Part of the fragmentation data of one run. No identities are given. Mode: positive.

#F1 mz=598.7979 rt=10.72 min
107.046: 1841
109.108: 1702
133.104: 1459
158.962: 5139
226.949: 6599
259.917: 1459
268.152: 1494
268.297: 3507
269.297: 2293
294.940: 2257
296.330: 4273
340.353: 1424
362.924: 4966
408.799: 1424
430.908: 1667
478.180: 1528
496.803: 1632
498.897: 2882
506.519: 1459
506.564: 9999
507.558: 2257
508.574: 1494
531.020: 1944
538.239: 1528
562.357: 1771
595.389: 1528
596.384: 2569
596.661: 1494

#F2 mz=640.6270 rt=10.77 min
200.861: 4571
218.918: 4656
226.950: 9999
227.972: 4571
231.198: 4054
272.194: 4571
289.247: 3534
300.889: 3792
349.266: 3534
359.753: 4656
371.157: 5258
430.919: 4312
437.154: 3881
437.894: 4054
470.657: 4741
483.526: 4397
501.860: 3881
506.919: 4054
519.814: 4312
551.253: 3534
559.502: 3534
607.414: 4397
607.861: 4139
612.722: 4829
629.949: 5346
635.627: 3881
637.971: 8363
638.957: 3792

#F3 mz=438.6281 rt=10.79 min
156.183: 4283
158.958: 2925
162.901: 2720
184.964: 2584
215.256: 2720
226.948: 2992
250.244: 3334
275.119: 3061
288.919: 2517
293.214: 3265
294.015: 2992
300.999: 2584
304.976: 3061
345.379: 2449
346.075: 2517
357.935: 2925
368.188: 3061
370.953: 2992
371.163: 9999
372.160: 3061
373.291: 2584
376.061: 3876
383.697: 2584
398.251: 2653
404.326: 2449
435.378: 2925
436.275: 2789
436.309: 4283

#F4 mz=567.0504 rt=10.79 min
132.985: 912
147.112: 714
158.964: 4106
159.001: 1012
184.888: 714
226.950: 8671
229.956: 833
270.278: 833
282.277: 774
294.938: 1865
295.946: 734
296.867: 873
309.153: 793
362.926: 9999
363.925: 1329
364.930: 893
396.410: 972
429.238: 873
430.910: 3989
431.922: 1071
478.536: 754
498.901: 972
523.292: 873
536.533: 754
563.335: 873
564.436: 912
564.611: 774
565.519: 793

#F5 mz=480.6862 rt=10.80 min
127.153: 3361
197.186: 4200
225.073: 4369
243.285: 3277
324.761: 3361
348.953: 3107
393.212: 3192
426.476: 3864
441.302: 9327
442.308: 9999
449.065: 3361
461.365: 3192
477.415: 3443
478.228: 5712
478.311: 2689
478.376: 2941
478.537: 3107
479.169: 3697

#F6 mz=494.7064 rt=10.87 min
158.962: 575
226.950: 9999
227.957: 473
242.846: 834
243.279: 473
243.939: 789
256.260: 462
270.320: 946
270.976: 484
294.008: 541
294.934: 766
357.149: 766
362.924: 2456
381.300: 575
381.872: 518
384.876: 575
401.124: 462
424.060: 462
425.128: 496
443.953: 518
453.339: 620
455.311: 473
456.472: 507
459.798: 507
460.293: 552
491.510: 507
492.418: 1296
492.538: 721

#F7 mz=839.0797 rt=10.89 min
151.107: 875
158.963: 2357
159.971: 821
226.950: 9999
227.962: 982
236.138: 785
242.929: 875
258.063: 785
263.181: 893
362.930: 1535
430.917: 2268
498.895: 2142
498.925: 947
525.336: 714
538.914: 911
556.813: 750
566.890: 1910
567.876: 714
615.854: 804
619.791: 750
631.482: 785
634.873: 1589
702.868: 5336
703.873: 1036
704.444: 732
706.892: 714
758.326: 911
819.556: 857

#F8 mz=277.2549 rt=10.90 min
152.082: 9999
203.112: 9585
207.145: 8542
215.142: 7708
235.069: 8338
254.061: 8338
259.183: 8752
263.116: 7918

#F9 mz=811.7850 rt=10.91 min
156.043: 2546
200.954: 4492
202.047: 2316
226.948: 9999
231.192: 2639
243.938: 2824
257.073: 2639
301.091: 3704
308.891: 2129
360.107: 2316
362.930: 3147
373.180: 2362
385.182: 2362
402.248: 2407
405.241: 2176
430.917: 5465
455.311: 2269
497.305: 4028
498.900: 2500
530.832: 2222
566.877: 2176
569.331: 3056
625.396: 2129
795.551: 3147
807.178: 2362
809.526: 4398
809.611: 2639
809.786: 2733

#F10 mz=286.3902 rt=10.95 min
62.010: 5524
159.141: 8058
183.085: 6568
216.920: 5970
218.924: 5970
220.934: 5671
239.150: 5524
243.177: 5372
263.901: 8955
268.267: 6568
284.290: 9999
284.326: 8357

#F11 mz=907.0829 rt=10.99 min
90.082: 722
90.991: 917
155.081: 827
158.963: 1849
226.950: 9999
294.937: 1053
309.717: 737
362.930: 2285
383.101: 707
430.915: 2270
440.354: 707
463.115: 767
522.598: 1067
566.894: 1323
581.094: 722
627.737: 707
634.878: 2946
661.303: 722
694.245: 737
702.868: 2946
753.833: 677
767.234: 707
767.978: 691
770.844: 3369
771.852: 707
772.866: 797
780.664: 797
903.566: 1489

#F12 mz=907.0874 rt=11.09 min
158.963: 451
226.951: 5522
294.939: 635
300.064: 512
354.896: 574
362.927: 748
430.872: 430
430.913: 1444
522.584: 451
537.823: 471
564.266: 502
567.888: 451
600.040: 441
631.461: 502
634.874: 1178
636.882: 574
653.477: 451
663.301: 461
702.860: 564
770.853: 953
771.854: 430
803.518: 471
874.720: 502
902.659: 748
903.424: 9999
904.427: 6503
905.367: 584
905.429: 3195

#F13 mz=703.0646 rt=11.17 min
158.963: 3430
226.951: 8598
227.068: 857
227.957: 1949
228.955: 1092
235.139: 1092
242.925: 1462
260.196: 955
303.129: 897
362.924: 2632
430.912: 9999
430.971: 994
431.917: 936
432.919: 1345
494.584: 838
498.902: 4289
566.888: 1189
640.459: 897
659.483: 1072
669.471: 2184
669.961: 4035
670.458: 1774
696.453: 1384
699.039: 1111
699.587: 1482
701.375: 1130
701.483: 1169
701.550: 1540

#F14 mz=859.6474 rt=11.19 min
131.164: 4475
158.965: 3949
226.949: 9999
268.954: 3860
300.919: 4388
319.215: 3860
322.143: 3860
336.913: 3949
347.322: 4912
362.927: 8863
430.908: 5353
438.488: 6842
463.854: 3949
489.907: 4475
498.903: 4475
515.885: 4301
523.365: 4037
531.197: 4301
592.812: 4037
624.830: 6143
660.802: 7898
677.934: 4213
726.807: 5440
732.786: 4037
821.325: 4301
849.822: 4037
857.543: 5000
857.679: 7021

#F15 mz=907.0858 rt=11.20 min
125.932: 987
158.965: 987
199.168: 1008
199.989: 1030
202.049: 966
205.044: 903
226.949: 9999
271.988: 924
294.933: 1428
362.923: 5019
380.987: 1323
386.989: 1071
430.911: 2668
452.223: 1197
498.924: 1261
566.895: 987
634.873: 4074
702.860: 2037
770.848: 2164
771.856: 1870
839.574: 966
903.419: 6469
903.493: 2583
903.557: 945
904.424: 7519
904.536: 1576
905.116: 1155
905.427: 2920

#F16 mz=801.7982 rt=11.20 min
158.961: 6402
226.949: 9999
266.947: 2018
294.949: 1842
302.208: 1842
329.027: 2018
345.130: 2018
362.920: 4737
362.950: 2018
382.298: 1842
388.854: 1886
430.910: 4824
435.974: 1974
475.185: 2412
492.867: 2456
497.299: 1886
498.899: 8639
525.831: 2587
529.030: 1930
531.270: 2237
556.834: 2062
566.729: 2105
566.883: 4737
587.576: 1930
634.875: 4779
663.434: 2587
667.827: 2105
670.390: 2018

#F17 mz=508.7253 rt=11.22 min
133.985: 5470
210.113: 9999
226.947: 6565
270.320: 6408
284.293: 6565
284.316: 7970
306.888: 6408
310.918: 6094
316.834: 6718
340.253: 6094
343.207: 7813
371.161: 6094
372.180: 8127
372.975: 6718
386.954: 5627
406.372: 6408
414.272: 6875
430.925: 6565
439.141: 6251
440.148: 5937
458.666: 6408
469.331: 7970
475.802: 5784
478.811: 5937
482.182: 5627
493.588: 6875
505.507: 5627
506.320: 7656

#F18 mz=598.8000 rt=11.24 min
99.116: 1077
158.964: 1452
226.950: 9999
268.300: 3723
283.265: 1898
294.937: 4357
296.332: 1851
297.331: 1990
311.295: 1968
362.925: 3372
363.931: 1476
405.111: 1077
420.825: 1288
427.933: 1077
430.913: 3091
431.021: 1030
431.910: 1218
452.120: 1101
488.756: 1077
502.485: 1194
506.507: 1148
506.564: 7076
506.677: 1194
507.564: 2108
508.574: 1545
532.958: 1054
595.356: 1030
596.536: 1452

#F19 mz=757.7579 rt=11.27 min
197.074: 4768
216.918: 7478
226.948: 9999
228.143: 4205
268.939: 3832
284.905: 3644
294.934: 3459
306.239: 4112
318.243: 4485
333.123: 3459
415.137: 4485
420.882: 4205
430.908: 5607
443.261: 3551
458.250: 4300
489.865: 3832
556.856: 3644
558.862: 3739
622.487: 3925
634.406: 3832
668.447: 4300
683.966: 4392
696.366: 3739
705.892: 4485
735.172: 3739
754.492: 6728
754.550: 4300
755.586: 7288

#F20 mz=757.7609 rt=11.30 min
128.952: 3681
158.965: 3920
184.877: 3281
216.915: 3440
226.953: 9999
257.096: 3040
283.814: 5119
301.210: 3040
318.237: 3440
341.309: 4880
362.930: 4721
362.991: 3440
374.215: 3520
420.888: 5840
431.914: 3040
457.211: 3201
470.363: 3840
477.346: 3121
510.793: 3440
519.378: 3360
623.756: 4320
655.377: 3601
692.354: 3601
713.384: 4641
754.861: 3440
755.591: 3840
755.683: 3840
755.889: 3360

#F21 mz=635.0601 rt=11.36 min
90.975: 466
158.962: 3051
180.046: 533
226.950: 9999
227.954: 488
243.179: 500
254.279: 500
294.938: 1698
296.096: 544
320.863: 488
352.908: 544
362.927: 8944
363.921: 1876
394.200: 699
430.913: 5849
431.919: 588
432.918: 588
452.106: 477
498.899: 3073
499.913: 477
500.936: 477
507.021: 555
507.138: 488
566.883: 888
631.436: 921
632.462: 1498
632.797: 511
633.429: 1609

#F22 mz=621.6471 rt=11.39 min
77.077: 3292
174.957: 3355
181.047: 5487
195.065: 6159
211.059: 9999
212.061: 4147
225.073: 3720
226.949: 4025
230.033: 4025
267.879: 3599
295.148: 6768
309.172: 3538
351.210: 4269
391.332: 3964
394.267: 3903
395.271: 3720
407.275: 4025
421.289: 3538
451.283: 4390
464.341: 3292
477.357: 3538
478.361: 6710
507.356: 7256
556.760: 4756
603.469: 5794
618.502: 7928
619.427: 4634
619.478: 7806

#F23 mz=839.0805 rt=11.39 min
59.086: 1002
97.100: 1059
158.964: 983
226.951: 9999
227.123: 828
242.129: 1059
287.275: 848
294.943: 2235
320.865: 867
331.194: 790
336.813: 828
362.926: 1869
363.928: 886
393.256: 867
426.921: 828
430.852: 790
430.915: 4025
447.912: 886
452.184: 790
498.895: 2062
516.897: 963
554.745: 906
566.891: 3642
634.874: 1175
702.391: 1002
702.868: 1579
703.870: 886
836.562: 809

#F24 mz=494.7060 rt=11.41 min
90.979: 1353
108.084: 1955
157.849: 1617
158.957: 1880
182.891: 2030
185.107: 1542
203.961: 1692
226.951: 9999
242.292: 2105
243.296: 1579
254.283: 1428
270.240: 1767
270.315: 1353
271.235: 1692
298.279: 1428
320.868: 1729
362.924: 1241
389.858: 1353
425.319: 1316
431.816: 1428
455.308: 2030
468.523: 1843
489.813: 1880
491.806: 1504
492.565: 1316
493.157: 1579

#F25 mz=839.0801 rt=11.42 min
156.988: 576
158.963: 1152
177.149: 682
189.774: 621
226.950: 9999
294.935: 742
346.186: 742
362.928: 1257
371.173: 621
430.910: 1727
498.902: 712
566.887: 2741
567.900: 773
587.479: 697
631.484: 621
632.459: 621
634.783: 697
634.874: 1788
698.495: 606
702.859: 3091
703.876: 788
766.685: 651
770.859: 1045
772.437: 637
785.734: 833
831.869: 621
835.563: 621
837.474: 606

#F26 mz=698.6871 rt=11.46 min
158.965: 2166
226.951: 7598
235.135: 574
248.729: 692
289.183: 574
294.936: 574
309.126: 639
362.928: 1553
368.230: 639
430.912: 9999
439.224: 574
498.903: 3588
503.351: 653
566.888: 4476
633.570: 613
634.876: 1410
634.964: 979
639.293: 692
654.548: 587
669.461: 718
688.000: 653
691.439: 665
696.012: 1135
696.453: 731
696.520: 1031
696.596: 613
696.653: 861
697.008: 1018

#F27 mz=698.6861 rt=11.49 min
158.960: 1298
178.177: 642
185.126: 751
200.959: 669
214.157: 697
226.950: 9465
228.955: 697
253.104: 669
278.173: 656
278.931: 888
293.118: 683
294.938: 1175
362.926: 5340
430.912: 9999
431.928: 1366
498.901: 2171
566.887: 6996
596.065: 642
631.117: 724
631.471: 792
634.879: 2241
649.521: 683
669.476: 669
689.054: 656
695.961: 656
696.558: 806
696.980: 683
697.036: 656

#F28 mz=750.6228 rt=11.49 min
62.047: 948
146.114: 707
148.921: 707
158.963: 2058
162.016: 675
225.138: 740
226.951: 964
255.232: 707
294.937: 691
310.186: 675
336.922: 1158
338.857: 675
387.215: 868
453.280: 740
498.890: 675
505.185: 820
520.281: 707
542.894: 707
618.503: 723
693.342: 868
709.380: 9999
710.389: 3730
711.378: 5307
712.384: 1431
713.395: 691
714.397: 707
746.860: 804
748.619: 723

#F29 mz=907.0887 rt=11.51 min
158.964: 2295
223.094: 821
223.797: 853
226.950: 9999
227.948: 976
292.955: 1302
294.941: 1783
362.918: 3039
364.933: 744
366.885: 821
430.912: 2108
431.914: 1225
437.182: 775
462.323: 729
525.943: 744
553.404: 744
566.879: 1457
592.863: 744
598.847: 744
634.871: 1876
671.470: 790
702.867: 1395
703.874: 821
768.414: 790
770.859: 930
819.607: 853
838.841: 899
903.646: 821

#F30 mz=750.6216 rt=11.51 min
147.122: 485
158.964: 1053
226.950: 467
362.931: 824
363.146: 485
467.424: 476
473.909: 439
523.609: 494
547.433: 412
573.488: 412
590.713: 430
637.623: 403
679.450: 476
693.348: 531
696.859: 403
698.467: 421
709.380: 9999
710.384: 4614
711.377: 4021
712.376: 1282
713.382: 586
746.844: 449
748.516: 796
749.017: 439

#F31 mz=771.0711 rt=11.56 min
158.963: 2683
160.971: 621
226.948: 6508
227.955: 643
254.962: 565
295.942: 798
334.203: 499
360.945: 754
362.925: 3525
404.242: 543
417.013: 787
430.911: 5000
431.918: 876
434.357: 499
441.290: 510
490.358: 554
498.899: 9999
514.984: 587
523.436: 687
566.887: 4812
567.895: 798
605.167: 710
631.469: 543
634.880: 3203
639.428: 532
702.857: 1507
703.974: 565
704.861: 621

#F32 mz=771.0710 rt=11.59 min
70.928: 971
133.102: 1136
158.963: 5683
160.964: 1012
226.951: 9999
227.952: 1549
228.953: 992
289.126: 971
292.707: 1033
299.369: 1033
329.249: 1880
345.154: 1074
362.922: 4834
363.927: 1178
417.011: 1467
430.913: 6010
434.238: 992
473.074: 1590
498.592: 1178
498.899: 4091
545.424: 1488
549.429: 1053
566.885: 4523
567.877: 1509
605.504: 992
634.878: 1528
702.863: 1178
705.476: 1756

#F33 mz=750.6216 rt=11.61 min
693.348: 489
709.380: 9999
710.383: 4243
711.381: 4133
712.382: 1544

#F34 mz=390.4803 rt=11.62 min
166.184: 4637
184.884: 9999
185.888: 4270
189.122: 5490
222.116: 5490
246.234: 4389
252.884: 5247
279.137: 4513
346.275: 5247
375.398: 4270
388.388: 9513

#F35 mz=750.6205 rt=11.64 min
693.346: 448
709.382: 9999
710.385: 3718
711.382: 4951
712.383: 2220
713.388: 422

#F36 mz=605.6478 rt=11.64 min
158.964: 1587
200.951: 1377
226.951: 1338
238.260: 937
243.138: 1128
247.911: 841
254.281: 879
269.844: 784
269.956: 1109
282.309: 784
283.249: 822
284.298: 784
301.225: 746
336.931: 1319
388.802: 1109
401.938: 746
405.331: 822
421.165: 1013
439.167: 784
480.505: 822
508.585: 803
535.498: 784
585.205: 841
591.872: 1128
602.437: 1013
602.544: 861
603.412: 2619
603.459: 9999

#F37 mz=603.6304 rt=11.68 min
123.091: 2872
128.950: 2759
200.946: 2356
221.242: 2987
226.954: 9999
229.972: 2700
291.190: 5228
292.217: 2414
296.947: 2528
320.224: 2987
348.212: 2528
362.924: 6034
400.906: 2759
430.910: 9596
431.909: 2414
439.150: 2528
467.095: 2470
498.899: 2528
533.221: 2700
538.016: 2643
564.902: 2528
599.497: 2815
599.638: 3906
600.428: 3275
600.634: 6319
600.877: 2815
601.392: 2987
601.446: 8333

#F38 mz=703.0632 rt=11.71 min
148.947: 723
158.964: 4277
189.166: 676
223.163: 786
226.950: 9999
245.117: 1085
284.820: 928
289.099: 912
294.933: 1949
305.080: 1257
345.163: 1525
362.927: 3286
363.922: 944
366.102: 676
371.160: 707
401.224: 1148
430.911: 9325
498.899: 3191
566.888: 2013
592.344: 818
634.868: 723
649.135: 959
659.969: 691
669.970: 928
698.981: 2154
699.495: 802
699.972: 1462
700.509: 991

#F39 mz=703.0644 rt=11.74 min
143.936: 554
147.115: 1236
150.943: 518
226.949: 9999
227.955: 624
242.929: 542
289.091: 1083
345.153: 1284
348.095: 518
359.183: 601
362.926: 2356
401.227: 848
402.237: 648
430.914: 6313
431.916: 954
432.902: 754
498.901: 1001
548.337: 554
566.887: 2179
634.870: 1060
669.965: 565
670.470: 577
698.990: 530
699.493: 1072
700.341: 530
700.560: 695
701.393: 1484
701.524: 648

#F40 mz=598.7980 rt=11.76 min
158.962: 1458
185.133: 848
202.104: 729
217.126: 699
226.949: 9999
227.957: 1160
254.277: 744
256.959: 684
268.307: 982
269.325: 759
283.161: 669
294.942: 714
296.329: 922
311.299: 803
320.854: 729
362.927: 2752
363.928: 714
420.895: 744
430.910: 2872
498.910: 1324
506.571: 3704
558.544: 952
564.376: 699
582.320: 833
595.668: 1041
596.423: 1205
596.593: 1250
596.636: 1116

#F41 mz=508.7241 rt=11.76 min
121.862: 2237
142.941: 2608
226.949: 9999
255.287: 2359
256.262: 6705
268.294: 2547
282.302: 2359
284.298: 3352
287.352: 2298
339.349: 2174
358.418: 3044
368.368: 2981
371.161: 4160
398.220: 2237
398.872: 2174
444.381: 2547
454.502: 2857
462.962: 2237
464.530: 2547
466.506: 1925
471.366: 2359
482.950: 2547
490.545: 2359
505.331: 2174
505.524: 2049
506.428: 2671
506.508: 2049
506.518: 1988

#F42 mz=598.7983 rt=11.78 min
91.055: 1063
129.889: 847
144.895: 831
158.963: 1894
226.951: 9999
243.950: 847
254.286: 947
264.266: 847
268.302: 1546
283.260: 1279
294.937: 1878
325.364: 864
340.353: 964
362.926: 3355
372.173: 881
394.404: 930
430.911: 3091
493.541: 798
498.903: 864
506.568: 3256
507.569: 2110
533.453: 831
550.734: 897
558.561: 914
579.421: 831
595.472: 1612
596.393: 781
596.615: 1645

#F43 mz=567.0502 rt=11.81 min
48.963: 725
88.959: 687
122.097: 916
129.987: 859
158.962: 8070
159.963: 820
171.192: 916
226.950: 9999
227.955: 763
282.277: 744
283.278: 706
294.938: 2385
295.932: 1164
295.959: 859
362.873: 801
362.924: 7289
363.024: 973
363.929: 1278
430.913: 5000
431.903: 687
440.487: 744
477.392: 973
498.896: 1565
500.069: 859
528.496: 954
534.341: 992
547.465: 820
561.117: 820

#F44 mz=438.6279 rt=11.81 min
214.212: 8152
215.250: 8336
221.063: 8152
226.939: 6851
242.290: 7224
243.285: 6666
270.314: 6481
272.202: 9999
298.302: 9075
301.180: 9814
303.036: 8706
325.206: 6481
337.229: 7224
371.160: 9999
372.165: 7224
372.826: 7967
392.947: 7409
394.404: 7224
404.186: 8521
429.514: 9445

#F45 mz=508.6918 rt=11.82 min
146.112: 4110
158.958: 4000
180.084: 7331
181.087: 4110
226.949: 9999
238.262: 4110
238.953: 4887
254.285: 5887
255.286: 8887
256.259: 8219
270.321: 4556
284.286: 6775
301.825: 4556
304.889: 4775
306.883: 4110
339.337: 4775
371.162: 7887
397.770: 4556
439.077: 5219
439.152: 4444
459.870: 4663
493.540: 4222
499.873: 5443
502.872: 4887
504.819: 6107
505.428: 4887
505.522: 4444
506.571: 4444

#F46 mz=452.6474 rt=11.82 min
178.983: 7666
184.885: 5830
190.828: 7165
216.917: 9999
251.201: 7165
298.921: 6832
305.897: 5997
412.291: 7499
413.255: 4332
449.387: 5997
450.499: 5830

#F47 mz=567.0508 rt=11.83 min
129.980: 634
158.014: 618
158.962: 3945
161.096: 634
211.116: 602
226.949: 9999
227.957: 951
255.281: 792
258.278: 697
294.941: 1600
362.863: 586
362.925: 5786
363.946: 1268
365.936: 570
397.240: 602
408.451: 650
430.915: 3691
431.915: 871
464.531: 602
472.927: 713
532.863: 650
553.097: 808
564.291: 650
564.485: 618
565.124: 634
565.275: 555
565.467: 539

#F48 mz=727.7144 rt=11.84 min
208.951: 2247
223.131: 3025
226.950: 6647
227.955: 2202
242.929: 1971
265.975: 2063
270.976: 1880
291.184: 2109
299.191: 2063
318.940: 2017
320.862: 5913
336.963: 2752
340.152: 3117
362.918: 2385
388.845: 2247
505.340: 2063
524.827: 2477
552.166: 1925
592.554: 2063
684.524: 2202
685.433: 9999
686.438: 8068
698.980: 2063
719.568: 2431
724.600: 2063
725.523: 1971
725.618: 2063
726.025: 2523

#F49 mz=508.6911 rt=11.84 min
146.168: 3875
172.168: 3176
226.952: 3176
242.288: 3022
256.259: 9999
257.269: 2867
257.307: 2945
258.253: 3333
282.315: 3255
284.295: 4883
285.295: 3022
355.374: 3022
370.947: 2867
372.171: 3100
403.176: 2945
415.381: 3642
415.937: 2789
425.225: 3721
427.983: 3100
438.245: 3333
451.787: 3255
453.802: 2867
466.248: 2867
494.489: 2867
505.425: 2867
506.403: 5811
506.505: 3564
507.149: 3255

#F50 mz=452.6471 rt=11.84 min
178.157: 4376
184.886: 5125
190.988: 7127
216.915: 5754
226.952: 5000
259.014: 4501
300.321: 4878
320.862: 4376
371.168: 9999
385.186: 4627
385.310: 6126
409.356: 5502
410.166: 4376
436.471: 5000
450.200: 7751
450.236: 4376
450.755: 6000

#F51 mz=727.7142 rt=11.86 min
160.145: 2190
216.927: 1793
226.947: 9720
235.131: 2151
252.875: 1992
260.137: 2151
294.938: 1793
329.231: 1911
362.929: 4062
366.160: 1911
372.885: 1911
456.920: 1992
468.816: 1752
498.897: 2190
521.882: 1793
558.839: 1992
566.891: 1832
594.806: 1992
685.438: 9999
686.437: 6852
687.443: 2508
688.434: 2031
698.480: 4302
703.432: 2072
724.852: 1793
725.017: 2349
725.507: 1952
726.032: 2988

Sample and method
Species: Cyanobacteria
Mass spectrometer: maXis
Preparation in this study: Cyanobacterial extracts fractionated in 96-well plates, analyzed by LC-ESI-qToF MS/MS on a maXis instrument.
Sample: method: LC-ESI-qToF MS/MS, maXis
Study: Cyanobacteria
